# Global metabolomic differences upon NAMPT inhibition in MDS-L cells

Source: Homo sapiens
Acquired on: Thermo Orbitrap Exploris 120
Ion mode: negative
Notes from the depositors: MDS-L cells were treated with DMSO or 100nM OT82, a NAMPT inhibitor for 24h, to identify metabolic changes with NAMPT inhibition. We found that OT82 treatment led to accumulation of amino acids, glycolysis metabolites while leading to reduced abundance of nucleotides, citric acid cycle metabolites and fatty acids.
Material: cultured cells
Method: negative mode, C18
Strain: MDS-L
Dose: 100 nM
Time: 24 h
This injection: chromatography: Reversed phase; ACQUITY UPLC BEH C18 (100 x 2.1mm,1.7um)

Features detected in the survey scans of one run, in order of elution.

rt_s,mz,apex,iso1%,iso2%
213,351.221,3.0e4,-,-
213,156.001,3.5e4,-,-
213,239.060,2.9e4,-,-
214,116.964,4.7e4,-,-
214,760.512,4.1e4,-,-
214,82.029,3.4e4,-,-
214,249.078,3.2e4,-,-
214,136.899,3.0e4,-,-
214,96.020,3.0e4,-,-
214,470.261,5.3e4,-,-
214,331.140,5.0e4,-,-
214,128.942,4.4e4,-,-
214,217.108,3.9e4,-,-
214,301.093,3.0e4,-,-
214,257.176,3.0e4,-,-
214,679.547,3.8e4,-,-
214,116.897,2.9e4,-,-
214,320.190,2.8e4,-,-
214,342.178,9.4e4,-,-
214,446.170,6.4e4,-,-
214,169.051,4.4e4,-,-
215,401.141,3.8e4,-,-
215,166.023,3.1e4,-,-
215,222.121,3.9e4,-,-
215,272.794,3.4e4,-,-
215,242.176,3.3e4,-,-
215,223.020,4.2e4,-,-
215,329.161,3.9e4,-,-
215,299.044,3.9e4,-,-
215,347.880,3.1e4,-,-
215,421.148,7.2e4,-,-
215,171.832,4.8e4,-,-
215,241.075,4.4e4,-,-
215,317.161,3.7e4,-,-
215,183.066,3.6e4,-,-
215,790.539,3.6e4,-,-
215,371.138,3.5e4,-,-
215,225.113,3.5e4,-,-
215,202.970,3.2e4,-,-
215,227.056,3.2e4,-,-
216,136.863,2.2e5,-,-
216,116.972,1.2e5,-,-
216,158.871,1.0e5,-,-
216,118.970,7.6e4,-,-
216,156.991,6.1e4,-,-
216,116.963,5.1e4,-,-
216,160.911,5.0e4,-,-
216,85.004,4.6e4,-,-
216,227.129,4.2e4,-,-
216,211.988,4.0e4,-,-
216,79.030,7.2e4,-,-
216,257.067,3.8e4,-,-
216,670.300,1.2e5,-,-
216,116.947,5.9e4,-,-
216,116.910,5.2e4,-,-
216,501.110,4.9e4,-,-
216,99.045,4.4e4,-,-
216,745.502,3.8e4,-,-
216,257.139,3.8e4,-,-
216,137.987,3.6e4,-,-
216,175.887,3.5e4,-,-
216,93.001,3.4e4,-,-
216,98.025,3.2e4,-,-
216,103.004,3.0e4,-,-
216,83.050,2.9e4,-,-
216,116.959,2.8e4,-,-
217,345.883,1.5e5,-,-
217,467.287,1.3e5,-,-
217,162.914,1.2e5,-,-
217,155.866,9.0e4,-,-
217,237.098,5.2e4,-,-
217,367.215,4.7e4,-,-
217,317.124,4.1e4,-,-
217,113.061,3.8e4,-,-
217,215.033,3.5e4,-,-
217,115.921,8.0e4,-,-
217,259.865,5.6e4,-,-
217,760.513,4.2e4,-,-
217,340.000,3.5e4,-,-
217,195.906,3.1e4,-,-
217,116.908,3.1e4,-,-
217,590.338,4.3e4,-,-
217,243.160,4.1e4,-,-
217,411.170,4.0e4,-,-
217,611.329,3.7e4,-,-
217,97.931,3.1e4,-,-
217,116.914,5.6e4,-,-
217,874.490,4.6e4,-,-
217,182.989,4.3e4,-,-
217,339.761,4.2e4,-,-
217,168.981,3.3e4,-,-
218,119.933,1.1e5,-,-
218,748.528,3.8e4,-,-
218,884.537,3.2e4,-,-
218,159.942,2.4e5,-,-
218,669.298,2.3e5,-,-
218,236.817,6.3e4,-,-
218,138.890,6.1e4,-,-
218,289.093,3.4e4,-,-
218,87.009,3.7e5,-,-
218,194.906,1.3e5,-,-
218,443.242,1.1e5,-,-
218,218.858,9.2e4,-,-
218,160.868,7.3e4,-,-
218,276.054,6.0e4,-,-
218,678.553,4.7e4,-,-
218,513.365,3.7e4,-,-
218,132.900,2.6e5,-,-
218,383.190,5.4e4,-,-
218,381.241,3.4e4,-,-
219,137.892,2.2e5,-,-
219,567.536,2.0e5,39,-
219,423.182,2.0e5,-,-
219,277.051,1.9e5,-,-
219,589.518,1.7e5,-,-
219,757.657,1.6e5,57,-
219,329.270,1.4e5,-,-
219,169.834,1.2e5,-,-
219,590.521,1.1e5,-,-
219,589.336,9.7e4,-,-
219,671.298,5.4e4,-,-
219,301.129,5.3e4,-,-
219,235.820,4.1e4,-,-
219,837.487,3.8e4,-,-
219,926.522,3.0e4,-,-
219,445.372,2.2e5,35,-
219,234.820,1.6e5,-,-
219,523.349,1.3e5,-,-
219,351.252,1.3e5,36,-
219,438.686,5.1e4,-,-
219,865.572,4.2e4,-,-
219,116.950,3.8e4,-,-
219,116.903,3.3e4,-,-
219,691.537,3.3e4,-,-
219,179.056,3.0e4,-,-
219,302.073,2.9e4,-,-
219,419.151,1.7e5,20,-
219,341.223,1.5e5,23,-
219,589.469,9.5e4,39,-
219,215.859,7.3e4,-,-
219,570.331,4.0e4,-,-
219,416.704,3.1e4,-,-
219,286.986,3.1e4,-,-
219,338.761,1.2e5,-,-
219,319.241,9.8e4,-,-
219,566.188,9.6e4,-,-
219,429.213,8.6e4,-,-
219,424.184,7.1e4,-,-
219,171.832,6.6e4,-,-
219,177.913,4.8e4,-,-
219,340.000,4.2e4,-,-
219,484.229,4.1e4,-,-
219,169.087,3.1e4,-,-
220,201.957,2.3e5,-,-
220,116.905,6.2e4,-,-
220,346.883,4.5e4,-,-
220,168.034,4.3e4,-,-
220,270.797,4.1e4,-,-
220,258.864,1.5e5,-,-
220,115.950,4.8e4,-,-
220,79.018,3.9e4,-,-
220,513.355,3.7e4,-,-
220,316.779,2.5e5,34,-
220,116.972,1.0e5,-,-
220,136.899,5.1e4,-,-
220,259.864,3.5e4,-,-
220,116.956,3.2e4,-,-
221,343.171,2.8e5,-,-
221,343.886,1.8e5,-,-
221,83.025,1.4e5,-,-
221,525.201,1.1e5,-,-
221,344.886,7.1e4,-,-
221,200.986,7.1e4,-,-
221,162.866,6.0e4,-,-
221,147.019,4.4e4,-,-
221,73.029,4.4e4,-,-
221,223.798,3.1e4,-,-
221,160.943,1.2e5,-,-
221,227.074,5.8e4,-,-
221,237.098,3.4e4,-,-
221,104.954,3.3e4,-,-
221,309.280,8.1e4,-,-
221,272.820,5.8e4,-,-
221,314.785,5.4e4,-,-
221,116.896,4.8e4,-,-
221,396.764,3.7e4,-,-
221,211.134,2.9e4,-,-
221,160.938,3.9e5,-,-
221,257.846,1.8e5,-,-
221,100.926,7.4e4,-,-
221,611.383,6.4e4,-,-
221,331.176,3.4e4,-,-
221,347.880,2.9e4,-,-
222,116.913,7.4e4,-,-
222,116.944,7.2e4,-,-
222,227.041,4.7e4,-,-
222,118.934,3.4e4,-,-
222,84.009,2.9e4,-,-
222,231.124,5.5e4,-,-
222,116.963,5.3e4,-,-
222,590.339,2.9e4,-,-
222,341.197,4.4e4,-,-
222,223.020,4.0e4,-,-
222,401.141,3.7e4,-,-
222,269.249,3.6e4,-,-
222,526.202,3.0e4,-,-
222,82.954,3.0e5,-,-
222,218.852,2.6e5,-,-
222,418.344,6.1e4,-,-
222,116.905,5.7e4,-,-
222,227.015,4.9e4,-,-
222,111.009,3.1e4,-,-
223,535.402,7.6e4,-,-
223,97.931,4.2e4,-,-
223,85.004,4.1e4,-,-
223,222.121,3.7e4,-,-
223,69.009,5.2e4,-,-
223,450.359,4.5e4,-,-
223,585.528,4.0e4,-,-
223,154.966,9.1e4,-,-
223,130.957,5.8e4,-,-
223,534.355,3.6e4,-,-
223,211.988,3.5e4,-,-
223,83.931,3.1e4,-,-
224,119.933,1.4e5,-,-
224,135.043,4.0e4,-,-
224,392.317,3.7e4,-,-
224,88.004,3.8e5,-,-
224,135.945,5.8e4,-,-
224,249.985,5.1e4,-,-
224,315.109,4.1e4,-,-
224,72.993,1.7e5,-,-
224,425.185,1.6e5,-,-
224,161.100,1.6e5,-,-
224,367.358,1.1e5,-,-
224,256.236,1.0e5,-,-
224,157.886,8.0e4,-,-
224,339.761,5.6e4,-,-
224,97.066,1.8e5,-,-
224,143.071,1.6e5,-,-
224,79.030,1.3e5,-,-
224,254.852,9.5e4,-,-
224,303.051,8.4e4,-,-
224,181.014,6.6e4,-,-
224,213.041,5.6e4,-,-
224,111.009,5.4e4,-,-
224,152.002,5.2e4,-,-
224,83.050,5.0e4,-,-
224,348.203,4.3e4,-,-
225,299.099,3.0e5,-,-
225,103.004,2.7e5,-,-
225,131.035,2.6e5,-,-
225,174.887,2.4e5,-,-
225,157.051,1.5e5,-,-
225,171.048,1.1e5,-,-
225,169.051,9.7e4,-,-
225,272.971,9.5e4,-,-
225,176.884,9.2e4,-,-
225,346.993,8.9e4,-,-
225,199.061,8.0e4,-,-
225,205.072,6.7e4,-,-
225,212.999,6.5e4,-,-
225,303.145,6.3e4,-,-
225,331.176,6.0e4,-,-
225,187.025,6.0e4,-,-
225,359.135,5.4e4,-,-
225,125.061,5.2e4,-,-
225,331.104,4.6e4,-,-
225,227.056,4.6e4,-,-
225,275.077,4.3e4,-,-
225,145.027,4.2e4,-,-
225,306.196,4.2e4,-,-
225,136.863,3.8e5,-,-
225,245.103,3.8e5,17,-
225,165.019,3.5e5,-,-
225,129.056,3.3e5,-,-
225,273.098,3.2e5,12,-
225,473.385,3.2e5,23,-
225,175.061,3.0e5,-,-
225,248.080,2.9e5,-,-
225,179.035,2.6e5,-,-
225,227.093,2.5e5,-,-
225,187.061,2.5e5,-,-
225,140.986,2.5e5,-,-
225,144.923,2.4e5,-,-
225,257.103,2.4e5,-,-
225,417.341,2.3e5,-,-
225,213.077,2.1e5,-,-
225,203.056,2.1e5,-,-
225,533.352,1.9e5,29,-
225,152.986,1.9e5,-,-
225,243.087,1.8e5,-,-
225,403.325,1.8e5,-,-
225,467.287,1.6e5,22,-
225,171.066,1.6e5,-,-
225,579.357,1.5e5,46,-
225,215.056,1.4e5,-,-
225,365.164,1.4e5,-,-
225,449.294,1.4e5,-,-
225,261.098,1.4e5,-,-
225,198.932,1.4e5,-,-
225,287.114,1.3e5,-,-
225,207.106,1.3e5,-,-
225,201.040,1.3e5,-,-
225,247.082,1.3e5,-,-
225,453.271,1.2e5,-,-
225,255.087,1.2e5,-,-
225,411.170,1.2e5,-,-
225,331.013,1.2e5,-,-
225,317.124,1.1e5,-,-
225,184.916,1.1e5,-,-
225,159.030,1.1e5,-,-
225,285.098,1.1e5,-,-
225,345.028,1.0e5,-,-
225,289.093,1.0e5,-,-
225,194.049,9.6e4,-,-
225,301.035,9.5e4,-,-
225,331.140,9.2e4,-,-
225,257.139,8.7e4,-,-
225,271.082,8.5e4,-,-
225,750.545,8.4e4,-,-
225,247.119,8.4e4,-,-
225,347.135,8.2e4,-,-
225,340.000,8.2e4,-,-
225,373.023,8.1e4,-,-
225,102.020,8.1e4,-,-
225,199.098,8.0e4,-,-
225,301.093,8.0e4,-,-
225,597.368,7.5e4,-,-
225,257.067,7.5e4,-,-
225,233.103,7.5e4,-,-
225,315.181,7.4e4,-,-
225,237.098,7.3e4,-,-
225,372.294,7.3e4,-,-
225,889.580,7.3e4,-,-
225,333.119,7.2e4,-,-
225,313.129,7.2e4,-,-
225,343.140,7.0e4,-,-
225,146.046,6.9e4,-,-
225,285.134,6.8e4,-,-
225,169.087,6.6e4,-,-
225,93.001,6.6e4,-,-
225,409.311,6.3e4,-,-
225,407.265,6.2e4,-,-
225,131.071,6.2e4,-,-
225,91.004,6.0e4,-,-
225,389.182,6.0e4,-,-
225,114.020,5.7e4,-,-
225,861.549,5.5e4,-,-
225,183.066,5.4e4,-,-
225,910.454,5.1e4,-,-
225,136.991,4.8e4,-,-
225,702.597,4.6e4,-,-
225,316.997,4.4e4,-,-
225,403.289,3.9e4,-,-
225,283.119,3.8e4,-,-
225,319.140,3.4e4,-,-
225,94.981,3.8e5,-,-
225,259.119,3.1e5,-,-
225,121.030,2.1e5,-,-
225,836.544,1.9e5,46,-
225,217.072,1.9e5,-,-
225,273.134,1.8e5,-,-
225,189.077,1.7e5,-,-
225,185.082,1.7e5,-,-
225,231.124,1.6e5,-,-
225,229.108,1.6e5,-,-
225,241.108,1.6e5,-,-
225,189.041,1.6e5,-,-
225,259.082,1.5e5,-,-
225,185.044,1.3e5,-,-
225,243.124,1.3e5,-,-
225,887.565,1.3e5,-,-
225,133.051,1.2e5,-,-
225,766.539,1.1e5,-,-
225,516.391,1.1e5,34,-
225,116.035,1.1e5,-,-
225,143.035,1.1e5,-,-
225,211.001,1.1e5,-,-
225,315.145,1.1e5,-,-
225,883.534,1.0e5,60,-
225,221.082,1.0e5,-,-
225,874.491,9.4e4,44,-
225,99.045,9.4e4,-,-
225,577.432,9.3e4,-,-
225,289.129,9.3e4,-,-
225,275.114,9.3e4,-,-
225,232.925,9.1e4,-,-
225,163.040,9.0e4,-,-
225,245.067,9.0e4,-,-
225,302.981,8.9e4,-,-
225,219.087,8.6e4,-,-
225,101.934,8.5e4,-,-
225,287.994,8.4e4,-,-
225,94.925,8.4e4,-,-
225,132.030,8.2e4,-,-
225,303.109,8.0e4,-,-
225,158.082,7.0e4,-,-
225,329.124,6.8e4,-,-
225,281.249,6.8e4,-,-
